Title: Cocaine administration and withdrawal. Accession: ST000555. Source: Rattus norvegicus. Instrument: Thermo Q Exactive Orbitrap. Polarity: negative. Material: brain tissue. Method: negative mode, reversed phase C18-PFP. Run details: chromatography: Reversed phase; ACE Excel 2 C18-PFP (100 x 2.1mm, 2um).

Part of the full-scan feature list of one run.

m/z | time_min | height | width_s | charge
723.3 | 3.52 | 1.1e5 | 2 | 1
774.1 | 3.54 | 8.6e4 | 2 | -
451.4 | 3.62 | 1.6e5 | 2 | 1
513.1 | 3.62 | 1.1e5 | 2 | 1
915.8 | 3.69 | 4.7e4 | 3 | 1
933.8 | 3.70 | 6.2e4 | 3 | 1
997.8 | 3.75 | 7.0e4 | 3 | 1
596.9 | 3.92 | 8.9e4 | 2 | -
796.1 | 3.92 | 5.5e4 | 2 | -
680.2 | 3.95 | 1.2e5 | 3 | -
158.2 | 4.07 | 2.5e6 | 2 | 1
157.3 | 4.07 | 4.9e5 | 2 | -
156.3 | 4.09 | 7.3e4 | 3 | -
487.3 | 4.11 | 8.5e5 | 2 | 1
243.3 | 4.11 | 2.4e5 | 2 | 1
509.3 | 4.11 | 1.2e5 | 2 | 1
997.5 | 4.11 | 6.9e4 | 2 | 1
975.4 | 4.12 | 8.3e4 | 2 | 1
444.3 | 4.12 | 5.4e4 | 2 | 1
283.2 | 4.13 | 2.0e5 | 2 | 1
444.3 | 4.17 | 1.3e5 | 2 | 1
285.2 | 4.40 | 3.5e5 | 2 | 1
309.2 | 4.46 | 9.0e4 | 2 | 1
471.3 | 4.46 | 8.9e4 | 2 | 1
444.3 | 4.46 | 6.8e4 | 2 | 1
471.3 | 4.52 | 1.1e5 | 2 | 1
333.2 | 4.53 | 1.7e5 | 2 | 1
157.1 | 4.61 | 5.6e4 | 2 | 1
335.2 | 4.62 | 8.8e4 | 2 | 1
377.0 | 4.65 | 4.9e4 | 2 | 1
293.2 | 4.66 | 5.5e5 | 2 | 1
311.3 | 4.67 | 8.0e5 | 2 | 1
333.2 | 4.67 | 7.1e4 | 2 | 1
155.2 | 4.67 | 6.9e4 | 2 | -
243.1 | 4.68 | 2.7e5 | 2 | 1
305.1 | 4.70 | 8.3e4 | 2 | 1
364.2 | 4.72 | 5.2e4 | 2 | 1
422.3 | 4.74 | 4.7e4 | 2 | 1
380.0 | 4.81 | 1.1e5 | 2 | 1
382.0 | 4.81 | 6.5e4 | 2 | 1
